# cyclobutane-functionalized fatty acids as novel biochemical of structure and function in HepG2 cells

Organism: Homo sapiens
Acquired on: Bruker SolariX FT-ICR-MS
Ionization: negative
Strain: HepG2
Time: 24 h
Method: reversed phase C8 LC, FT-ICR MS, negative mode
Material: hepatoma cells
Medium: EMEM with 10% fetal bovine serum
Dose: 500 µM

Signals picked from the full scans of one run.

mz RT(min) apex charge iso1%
449.144 10.96 2.5e5 - -
449.144 11.51 3.3e5 1 25
459.196 11.59 1.7e5 - -
731.347 12.56 1.5e5 - -
619.358 12.57 4.9e5 1 38
499.164 12.60 4.1e5 1 29
448.168 12.62 1.9e5 - -
431.179 12.66 4.7e5 1 25
265.146 14.01 1.9e5 - -
847.482 14.90 2.3e5 1 61
293.177 15.94 1.8e5 - -
450.257 16.08 2.4e5 - -
828.554 16.18 5.3e5 1 51
802.540 16.18 4.9e5 1 49
776.525 16.21 5.1e5 - -
341.266 16.23 2.7e5 - -
500.271 16.23 2.1e5 - -
750.511 16.23 1.5e5 - -
325.181 16.24 1.9e5 - -
219.174 16.26 4.5e5 1 26
299.199 16.27 5.3e5 - -
599.399 16.30 2.4e5 1 54
777.529 16.32 2.7e5 - -
832.585 16.32 1.8e5 - -
300.203 16.33 1.7e5 - -
639.429 16.47 6.0e5 1 51
339.230 16.48 3.9e5 - -
339.230 16.56 6.1e5 1 30
679.458 16.56 3.0e5 1 51
325.272 17.24 1.7e5 - -
538.306 17.38 1.5e5 - -
452.272 17.53 2.0e6 1 26
491.288 17.87 2.8e5 - -
325.272 17.89 3.9e5 - -
478.287 17.93 1.8e6 1 29
301.215 17.99 1.9e5 - -
671.068 18.01 1.5e5 - -
599.309 18.09 2.4e5 - -
443.290 18.23 6.3e5 - -
444.293 18.30 2.4e5 - -
750.511 18.66 1.5e5 - -
777.529 18.68 2.0e5 - -
395.291 18.69 2.0e5 - -
803.543 18.72 2.1e5 - -
504.196 18.75 1.7e5 1 41
816.555 18.89 1.5e5 - -
802.540 19.17 3.4e5 - -
541.325 19.23 5.6e5 - -
540.322 19.28 1.9e6 - -
480.303 19.37 2.2e6 1 23
829.557 19.44 3.2e5 - -
828.554 19.49 5.3e5 - -
567.340 19.58 2.8e5 - -
301.251 19.58 1.6e5 - -
506.317 19.59 2.5e5 - -
566.336 19.62 9.2e5 - -
808.577 19.68 2.3e5 - -
256.235 19.71 1.9e5 - -
255.231 19.74 4.9e5 - -
854.568 19.77 2.7e5 - -
855.571 19.95 1.7e5 - -
281.247 19.96 5.2e5 - -
806.552 19.98 1.5e5 - -
281.247 20.01 7.0e5 - -
465.298 20.04 1.7e5 - -
832.586 20.10 3.1e5 - -
792.519 20.47 2.8e5 - -
790.540 20.53 2.9e5 - -
816.555 20.55 1.8e5 - -
793.524 20.73 1.5e5 - -
833.589 20.77 2.0e5 - -
791.544 20.79 1.7e5 - -
501.306 20.89 2.9e5 1 42
567.526 21.25 1.7e5 - -
283.262 21.26 6.3e5 1 23
847.567 21.35 1.6e5 - -
807.574 21.43 6.6e5 - -
806.571 21.49 1.2e6 - -
846.563 21.49 2.1e5 - -
935.477 21.49 1.7e5 - -
775.578 21.53 1.8e5 1 56
804.575 21.53 1.7e5 - -
856.524 21.53 1.5e5 - -
806.553 21.61 2.2e5 - -
804.536 21.61 1.6e5 - -
297.278 21.68 1.4e6 1 21
297.278 21.77 4.7e6 1 19
298.281 21.83 1.5e6 - -
595.543 21.86 4.7e5 1 38
298.281 21.89 2.5e6 1 10
297.278 21.91 1.2e7 1 1
595.556 21.92 9.4e6 1 45
198.528 21.92 5.2e5 3 43
596.570 21.92 3.3e5 - -
1082.835 21.92 2.2e5 1 95
617.537 21.92 1.9e5 1 60
297.278 21.94 1.4e7 - -
1056.821 21.94 6.0e5 1 78
148.642 21.94 1.8e5 - -
806.554 22.08 2.0e5 - -
568.352 22.10 2.2e5 - -
808.577 22.16 1.9e5 - -
937.492 22.20 1.7e5 - -
828.555 22.22 2.0e5 - -
838.514 22.23 2.0e5 - -
775.578 22.25 1.7e5 - -
806.555 22.28 2.7e5 - -
877.520 22.28 2.5e5 1 54
779.545 22.28 2.3e5 - -
833.589 22.29 1.7e5 - -
928.536 22.31 1.6e5 - -
804.536 22.34 2.3e5 - -
927.532 22.35 2.3e5 - -
719.518 22.37 2.1e5 - -
840.472 22.40 1.5e5 - -
820.550 22.43 2.6e5 - -
830.569 22.46 1.3e6 1 61
824.523 22.46 1.7e5 1 68
804.575 22.47 2.1e5 - -
268.203 22.52 1.7e5 - -
804.555 22.53 2.7e6 1 55
807.575 22.53 5.2e5 - -
778.541 22.55 4.3e5 - -
851.506 22.56 1.6e5 - -
832.572 22.65 1.5e5 - -
816.474 22.74 2.3e5 - -
766.461 22.85 1.8e5 - -
828.554 22.92 1.5e5 - -
903.534 22.95 1.7e5 - -
792.475 22.97 1.4e5 - -
879.536 23.01 5.5e5 - -
880.539 23.06 3.4e5 1 31
819.496 23.09 2.1e5 - -
820.500 23.13 1.6e5 - -
905.550 23.18 5.1e5 1 61
806.555 23.22 2.4e5 - -
877.520 23.22 1.8e5 - -
759.519 23.25 1.5e5 - -
832.527 23.27 1.7e5 - -
931.564 23.31 1.6e5 1 82
956.533 23.34 1.9e5 1 65
881.494 23.37 2.1e5 1 64
907.566 23.37 1.6e5 - -
745.532 23.42 1.5e5 - -
806.555 23.43 3.0e5 - -
832.573 23.43 1.5e5 - -
832.588 23.45 2.0e5 - -
907.507 23.45 1.9e5 1 59
807.575 23.46 4.9e5 - -
268.203 23.53 1.7e5 3 54
804.521 23.55 2.8e5 1 51
804.575 23.55 2.1e5 1 52
723.484 23.55 1.6e5 - -
805.559 23.58 1.3e6 - -
832.573 23.59 2.0e5 - -
808.529 23.59 1.9e5 - -
722.481 23.61 2.4e5 - -
779.544 23.62 2.4e5 - -
797.514 23.62 1.6e5 - -
776.526 23.65 2.2e5 - -
857.495 23.67 1.5e6 1 52
748.496 23.68 6.5e5 1 46
905.550 23.71 2.9e5 - -
830.532 23.71 2.8e5 1 61
758.516 23.73 4.5e5 1 54
768.476 23.73 1.6e5 - -
775.578 23.74 1.6e5 - -
883.509 23.76 2.4e6 1 55
796.486 23.76 1.6e5 - -
834.499 23.77 3.5e5 - -
802.540 23.77 2.1e5 1 69
294.524 23.77 1.5e5 - -
806.477 23.80 4.9e5 - -
833.496 23.82 6.4e5 - -
804.536 23.82 2.4e5 - -
794.491 23.83 5.8e5 1 46
775.513 23.85 2.2e5 - -
807.481 23.86 2.8e5 - -
804.555 23.88 2.7e6 - -
808.578 23.88 1.6e5 - -
778.541 23.89 4.3e5 - -
907.565 23.89 2.8e5 1 56
832.491 23.91 3.0e5 - -
774.509 23.94 4.3e5 - -
810.544 23.94 1.5e5 - -
691.477 23.98 1.8e5 1 65
760.474 24.00 3.9e5 1 52
832.549 24.01 3.8e5 - -
806.573 24.04 7.7e5 - -
833.552 24.06 2.2e5 - -
871.510 24.07 2.2e5 - -
745.485 24.07 2.1e5 1 47
760.532 24.12 4.0e5 1 54
909.523 24.15 4.8e5 1 49
782.478 24.16 2.3e5 1 62
717.492 24.18 2.0e5 - -
786.546 24.22 7.7e5 1 50
747.501 24.22 1.8e5 - -
710.461 24.24 2.4e5 - -
773.515 24.27 5.9e5 1 32
859.510 24.30 1.8e6 1 50
922.583 24.31 5.4e5 1 56
732.465 24.31 5.0e5 1 52
683.532 24.33 2.7e5 - -
736.475 24.36 1.3e6 1 50
806.555 24.36 2.6e5 - -
850.537 24.37 2.7e5 - -
655.502 24.37 1.7e5 1 57
830.532 24.39 2.2e5 1 51
759.519 24.39 1.6e5 - -
799.528 24.40 1.7e5 - -
1646.056 24.40 1.5e5 - -
758.516 24.43 3.2e5 - -
804.536 24.43 1.7e5 - -
709.547 24.43 1.4e5 - -
885.525 24.46 1.1e7 1 52
295.196 24.46 6.9e5 3 48
758.479 24.46 4.1e5 1 54
1771.984 24.46 2.1e5 1 115
442.786 24.46 1.6e5 2 58
835.512 24.48 1.5e6 1 53
760.543 24.49 2.6e5 - -
681.516 24.49 2.0e5 - -
733.533 24.51 1.8e5 1 56
686.462 24.52 5.4e5 1 39
846.563 24.52 3.7e5 - -
784.530 24.54 4.8e5 1 42
861.549 24.54 2.5e5 - -
906.589 24.54 2.2e5 1 69
287.195 24.54 1.9e5 3 46
851.541 24.54 1.8e5 - -
785.497 24.55 1.9e5 - -
861.526 24.57 3.4e6 1 49
760.531 24.58 1.0e6 - -
847.567 24.60 2.2e5 - -
784.494 24.61 3.2e5 - -
744.546 24.63 2.1e5 - -
806.556 24.64 2.0e5 - -
833.552 24.64 2.0e5 - -
696.284 24.64 1.9e5 - -
761.534 24.66 4.2e5 1 27
712.476 24.67 5.7e5 - -
873.525 24.70 5.4e5 1 49
832.549 24.70 4.1e5 - -
563.332 24.70 1.7e5 - -
911.539 24.73 4.8e5 1 53
721.487 24.73 1.4e5 - -
827.083 24.73 1.4e5 - -
834.506 24.75 2.1e6 - -
683.532 24.75 4.4e5 - -
747.500 24.76 2.8e6 1 45
249.182 24.76 1.7e5 3 46
786.546 24.77 1.8e6 1 51
806.555 24.79 1.8e5 - -
684.535 24.80 2.4e5 - -
899.538 24.80 1.7e5 - -
763.475 24.80 1.6e5 - -
709.547 24.82 2.4e5 1 49
762.489 24.83 2.9e6 1 51
1012.592 24.83 3.0e5 1 65
254.179 24.83 1.5e5 3 61
773.515 24.85 2.5e5 - -
750.490 24.88 1.6e5 - -
788.504 24.91 3.0e6 1 55
262.851 24.91 1.6e5 3 56
913.554 24.95 4.6e5 1 51
685.490 24.95 1.7e5 - -
700.477 24.98 1.6e5 - -
713.480 25.00 2.9e5 - -
599.489 25.00 1.8e5 - -
645.437 25.00 1.7e5 - -
955.523 25.03 2.1e5 - -
1648.069 25.03 1.5e5 - -
671.068 25.03 1.5e5 - -
887.540 25.04 1.2e7 1 53
804.536 25.04 1.7e5 - -
443.794 25.04 1.7e5 2 51
1776.015 25.06 2.0e5 - -
748.496 25.06 1.5e5 - -
582.500 25.07 1.3e6 1 46
295.868 25.07 7.1e5 3 47
712.476 25.07 5.0e5 - -
1626.998 25.09 2.0e5 1 102
811.511 25.10 4.2e5 - -
950.613 25.12 2.9e5 1 70
788.560 25.13 1.8e5 - -
875.541 25.16 4.1e5 1 57
810.508 25.18 9.5e5 - -
246.178 25.18 6.5e5 - -
874.593 25.18 4.6e5 1 61
812.513 25.19 1.4e5 - -
254.851 25.21 5.6e5 - -
901.555 25.21 3.0e5 1 59
738.491 25.22 1.2e7 1 45
246.513 25.22 3.1e5 - -
369.262 25.22 1.9e5 2 50
863.541 25.24 2.0e6 1 58
1524.031 25.24 1.7e5 - -
1503.962 25.25 5.7e5 1 89
1477.952 25.25 2.4e5 1 101
687.505 25.25 1.5e5 - -
1629.012 25.27 2.6e5 - -
1529.982 25.28 7.1e5 1 112
764.505 25.30 1.7e7 1 45
254.851 25.30 9.6e5 3 43
382.270 25.30 2.4e5 2 48
760.495 25.31 1.8e6 1 42
832.489 25.33 2.5e5 - -
850.585 25.33 2.1e5 - -
1525.030 25.33 1.7e5 - -
848.579 25.34 1.2e6 - -
611.478 25.34 3.4e5 - -
688.459 25.36 1.6e5 - -
724.314 25.39 5.9e5 1 31
1453.956 25.39 2.0e5 1 115
612.481 25.39 1.7e5 - -
1066.635 25.40 1.0e6 1 51
637.492 25.40 4.4e5 - -
1479.963 25.40 1.9e5 1 97
788.515 25.42 1.9e5 - -
688.477 25.45 3.1e6 1 42
1040.621 25.45 6.3e5 1 56
1403.944 25.45 1.9e5 - -
229.505 25.45 1.7e5 3 44
638.496 25.46 2.6e5 - -
717.501 25.46 1.9e5 - -
786.509 25.48 1.6e6 1 44
890.559 25.49 1.6e6 1 27
836.523 25.49 7.9e5 1 56
714.492 25.51 1.2e7 1 42
238.178 25.51 7.4e5 3 41
889.580 25.51 2.3e5 1 49
889.532 25.51 2.1e5 1 52
357.261 25.51 1.6e5 2 57
915.570 25.52 5.5e5 1 62
726.491 25.52 3.5e5 - -
889.556 25.54 2.9e6 - -
775.530 25.54 1.1e6 1 46
714.476 25.54 8.7e5 1 47
714.507 25.54 8.2e5 1 41
1429.954 25.54 3.9e5 1 63
687.482 25.54 2.2e5 - -
296.540 25.54 1.8e5 3 48
663.507 25.54 1.4e5 - -
246.850 25.55 3.1e5 - -
1404.946 25.55 1.9e5 - -
1277.759 25.57 2.5e5 1 89
782.476 25.57 1.9e5 - -
806.555 25.57 1.8e5 - -
727.495 25.57 1.6e5 - -
1455.970 25.58 3.5e5 1 93
748.496 25.60 1.6e5 - -
1024.626 25.61 2.8e5 1 57
1505.978 25.61 1.5e5 1 83
752.506 25.63 8.3e5 - -
849.582 25.63 6.5e5 - -
740.541 25.63 1.7e5 - -
790.500 25.63 1.5e5 - -
1025.219 25.64 1.8e5 - -
740.506 25.66 1.0e7 1 43
246.850 25.66 5.9e5 3 39
1481.979 25.66 3.0e5 1 81
1251.743 25.66 2.0e5 1 81
370.270 25.66 1.5e5 2 45
753.509 25.67 4.4e5 1 44
800.524 25.67 3.1e5 - -
812.524 25.69 1.7e6 1 47
1054.635 25.73 2.7e5 1 55
808.490 25.73 1.7e5 - -
788.561 25.75 2.6e5 - -
778.519 25.75 2.2e5 - -
722.496 25.75 1.9e5 1 62
814.530 25.76 2.3e5 - -
674.470 25.76 2.3e5 - -
1508.996 25.78 1.8e5 - -
814.576 25.78 1.7e5 - -
816.534 25.79 3.3e5 - -
790.520 25.81 4.2e6 1 47
748.511 25.81 3.3e5 1 55
263.523 25.81 2.6e5 3 46
801.528 25.81 1.7e5 - -
1531.995 25.82 2.3e5 1 89
862.537 25.82 1.6e5 - -
817.537 25.84 2.1e5 - -
774.510 25.85 2.5e5 - -
690.524 25.87 1.4e5 - -
978.642 25.88 6.6e5 1 81
673.467 25.88 5.1e5 - -
838.538 25.88 4.3e5 1 49
610.530 25.88 2.1e5 - -
1004.656 25.90 3.0e5 1 81
853.556 25.91 3.9e5 - -
647.453 25.91 3.4e5 1 40
255.523 25.93 3.8e5 - -
589.509 25.93 3.5e5 - -
689.521 25.93 2.4e5 - -
891.571 25.94 2.4e5 1 62
762.512 25.94 1.9e5 - -
827.542 25.96 8.0e5 1 30
563.495 25.96 4.1e5 - -
